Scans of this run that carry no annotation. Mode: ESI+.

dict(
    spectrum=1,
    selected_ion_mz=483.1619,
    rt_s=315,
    mzs=[99.042,148.117,180.149,238.119,260.053,261.133,265.188,277.159,289.184,397.213,445.315,480.277,481.258,481.276],
    intensities=[53,53,54,53,52,55,59,75,63,56,55,55,79,100]
)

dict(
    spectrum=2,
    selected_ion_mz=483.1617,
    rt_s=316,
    mzs=[184.073,211.091,225.088,259.120,259.207,277.190,320.181,371.326,389.198,443.163,443.306,444.327,445.302,449.255],
    intensities=[100,67,65,64,78,63,75,67,68,71,68,72,81,81]
)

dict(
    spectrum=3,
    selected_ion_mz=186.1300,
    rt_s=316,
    mzs=[111.945,119.974,128.988,142.122,144.988,145.103,145.926,163.116,163.810,168.133,170.152,170.175,184.130,184.153],
    intensities=[80,83,60,48,82,82,80,95,100,72,93,78,27,45]
)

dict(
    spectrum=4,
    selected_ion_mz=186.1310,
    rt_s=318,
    mzs=[85.110,114.086,125.134,126.097,128.104,128.951,140.103,142.122,145.926,147.049,155.059,163.935,169.082,184.148],
    intensities=[58,68,43,50,62,63,67,92,62,100,27,52,77,82]
)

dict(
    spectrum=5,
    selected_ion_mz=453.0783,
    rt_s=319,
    mzs=[151.036,167.061,181.085,190.163,201.126,228.006,266.216,305.166,324.193,409.656,423.229,442.719,450.407,451.279],
    intensities=[82,71,70,77,71,80,91,91,73,77,74,79,89,100]
)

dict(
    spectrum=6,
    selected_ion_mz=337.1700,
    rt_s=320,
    mzs=[137.097,139.115,147.116,149.124,171.103,196.008,253.085,277.198,279.104,289.133,290.173,291.106,335.219,335.258],
    intensities=[16,21,18,18,23,23,17,15,15,19,15,16,100,17]
)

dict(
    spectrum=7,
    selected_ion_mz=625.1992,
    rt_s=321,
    mzs=[123.078,143.106,146.097,170.121,200.173,207.120,273.184,363.227,556.138,565.299,567.539,622.350,622.854,623.355],
    intensities=[30,32,32,26,28,33,27,32,29,32,27,53,100,54]
)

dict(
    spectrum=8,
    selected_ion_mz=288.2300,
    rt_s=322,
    mzs=[106.084,130.045,133.015,177.973,206.256,240.278,253.278,257.135,269.143,270.281,271.281,273.131,273.213,281.135],
    intensities=[32,37,29,26,29,28,31,32,33,100,51,28,29,27]
)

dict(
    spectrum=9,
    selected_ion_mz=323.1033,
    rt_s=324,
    mzs=[105.069,127.954,128.060,146.073,149.095,159.092,219.079,276.218,296.129,309.699,321.111,321.166,321.203,321.251],
    intensities=[35,32,39,32,37,35,34,34,35,32,35,37,100,44]
)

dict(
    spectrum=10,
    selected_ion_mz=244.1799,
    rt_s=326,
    mzs=[77.894,97.101,119.088,131.069,137.097,165.133,183.062,207.192,208.172,222.020,225.181,227.203,228.204,236.103],
    intensities=[62,75,81,68,63,90,69,74,60,65,100,62,63,78]
)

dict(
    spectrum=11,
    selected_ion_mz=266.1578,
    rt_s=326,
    mzs=[99.104,137.132,143.065,144.988,178.122,188.115,191.992,203.147,205.123,205.197],
    intensities=[84,75,91,89,67,77,33,100,79,86]
)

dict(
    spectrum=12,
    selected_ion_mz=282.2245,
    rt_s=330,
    mzs=[93.925,163.116,179.069,182.911,191.138,219.203,221.152,233.125,252.272,252.297,254.201,263.237,265.278,280.168],
    intensities=[78,77,73,73,73,77,67,100,90,90,72,70,78,92]
)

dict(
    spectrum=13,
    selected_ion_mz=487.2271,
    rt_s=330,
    mzs=[147.114,167.074,173.081,239.146,246.974,304.239,336.049,347.249,369.233,381.152,443.331,467.343,472.758,485.278],
    intensities=[55,55,100,61,79,63,59,61,78,64,65,57,69,59]
)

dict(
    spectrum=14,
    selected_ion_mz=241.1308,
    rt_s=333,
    mzs=[109.106,133.104,139.120,156.067,183.148,193.121,193.235,197.099,198.059,200.255,209.107,225.145,239.090,239.122],
    intensities=[26,30,25,45,100,40,25,50,27,22,29,32,34,26]
)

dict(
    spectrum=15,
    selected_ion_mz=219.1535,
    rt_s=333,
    mzs=[89.063,105.031,147.984,160.991,163.872,166.098,176.902,184.016,190.097,190.185,217.103,217.128],
    intensities=[27,19,17,16,14,23,18,19,11,5,100,19]
)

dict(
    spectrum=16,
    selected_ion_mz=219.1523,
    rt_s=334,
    mzs=[130.075,132.078,135.005,154.101,160.988,163.129,165.020,174.071,177.003,178.110,179.005,180.104,210.078,217.105],
    intensities=[14,15,8,15,14,10,12,13,6,16,9,10,13,100]
)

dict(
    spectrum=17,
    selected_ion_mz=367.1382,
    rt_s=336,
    mzs=[137.102,165.053,165.091,196.006,221.078,245.004,284.811,333.209,349.255,359.131,361.197,365.145,365.230,365.263],
    intensities=[93,68,88,91,88,70,77,77,100,89,70,84,79,70]
)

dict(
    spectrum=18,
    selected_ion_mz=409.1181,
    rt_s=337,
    mzs=[135.079,138.026,141.025,163.027,221.167,231.126,273.190,274.112,331.145,348.172,389.269,406.938,407.201,407.237],
    intensities=[38,38,36,39,54,58,37,43,50,42,36,38,36,100]
)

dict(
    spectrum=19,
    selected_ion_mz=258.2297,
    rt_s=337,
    mzs=[100.991,109.081,133.877,136.962,142.117,159.135,175.115,182.161,208.831,211.114,212.012,214.162,227.021,239.149],
    intensities=[77,81,96,87,89,79,83,100,66,85,79,72,83,66]
)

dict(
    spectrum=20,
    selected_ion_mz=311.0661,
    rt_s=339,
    mzs=[124.847,153.102,161.987,193.121,201.971,211.132,238.033,249.228,291.143,293.180,293.212,294.351,295.225,309.206],
    intensities=[31,27,30,30,27,27,30,30,37,27,27,27,100,44]
)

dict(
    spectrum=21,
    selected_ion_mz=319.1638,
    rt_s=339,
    mzs=[79.946,193.080,202.002,227.126,228.015,256.162,257.956,267.126,297.061,299.168,300.947,311.161,316.336,317.177],
    intensities=[77,68,61,54,62,73,51,62,82,54,65,77,100,66]
)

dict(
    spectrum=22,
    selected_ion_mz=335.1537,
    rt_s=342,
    mzs=[119.080,135.001,135.160,153.085,154.012,179.109,257.023,273.016,277.988,293.168,294.099,317.683,319.185,333.249],
    intensities=[78,71,69,71,76,71,84,91,73,84,93,91,87,100]
)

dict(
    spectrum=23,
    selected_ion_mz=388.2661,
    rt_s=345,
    mzs=[132.870,175.023,201.166,213.018,232.766,243.067,256.089,269.248,270.251,349.984,356.703,359.237,368.094,386.330],
    intensities=[17,17,17,16,18,16,17,100,65,20,16,19,17,16]
)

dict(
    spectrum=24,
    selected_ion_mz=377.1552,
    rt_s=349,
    mzs=[132.101,133.095,161.137,257.243,265.116,268.155,284.170,293.116,295.192,307.263,311.196,337.203,361.167,374.757],
    intensities=[80,81,69,80,92,70,78,72,70,100,75,89,69,70]
)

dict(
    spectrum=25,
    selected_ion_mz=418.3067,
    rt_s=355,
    mzs=[102.094,127.080,177.130,215.124,268.298,312.226,312.328,313.330,373.313,375.675,376.261,377.239,406.469,415.250],
    intensities=[23,22,20,21,28,23,100,23,21,20,22,22,23,22]
)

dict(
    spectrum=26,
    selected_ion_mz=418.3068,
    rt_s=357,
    mzs=[102.090,133.107,207.198,209.049,254.134,274.821,312.327,313.326,326.976,356.344,360.922,370.351,373.253,413.509],
    intensities=[100,60,94,56,73,66,85,56,62,97,60,60,67,79]
)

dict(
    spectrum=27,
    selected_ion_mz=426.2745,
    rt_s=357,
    mzs=[107.084,112.036,161.127,173.098,183.102,211.161,213.144,238.064,307.262,331.653,343.260,351.054,367.820,391.270],
    intensities=[53,51,48,53,50,67,51,50,100,49,53,50,51,58]
)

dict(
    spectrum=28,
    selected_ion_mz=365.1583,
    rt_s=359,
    mzs=[133.088,197.155,207.100,217.116,237.144,265.136,321.675,325.143,327.203,329.233,345.180,347.224,361.447,363.214],
    intensities=[68,68,73,59,51,64,86,56,57,57,100,71,78,51]
)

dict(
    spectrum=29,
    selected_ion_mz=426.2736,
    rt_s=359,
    mzs=[156.089,261.152,288.055,296.362,307.261,308.290,322.322,337.174,345.213,352.129,387.023,407.774,424.347,424.384],
    intensities=[75,68,68,66,100,71,66,65,77,63,82,74,68,71]
)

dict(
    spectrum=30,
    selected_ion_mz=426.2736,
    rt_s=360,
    mzs=[207.163,225.154,273.210,286.146,307.271,322.315,323.321,360.993,370.171,381.199,396.171,401.126,411.169,424.216],
    intensities=[41,46,53,49,100,42,50,41,43,42,54,43,46,42]
)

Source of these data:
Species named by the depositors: Homo sapiens
Instrument: maXis
Preparation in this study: Moist swabs (50% ethanol), extracted in ethanol-water (1:1); reverse-phase C18 LC, ESI positive, Bruker maXis Impact MS/MS.
Data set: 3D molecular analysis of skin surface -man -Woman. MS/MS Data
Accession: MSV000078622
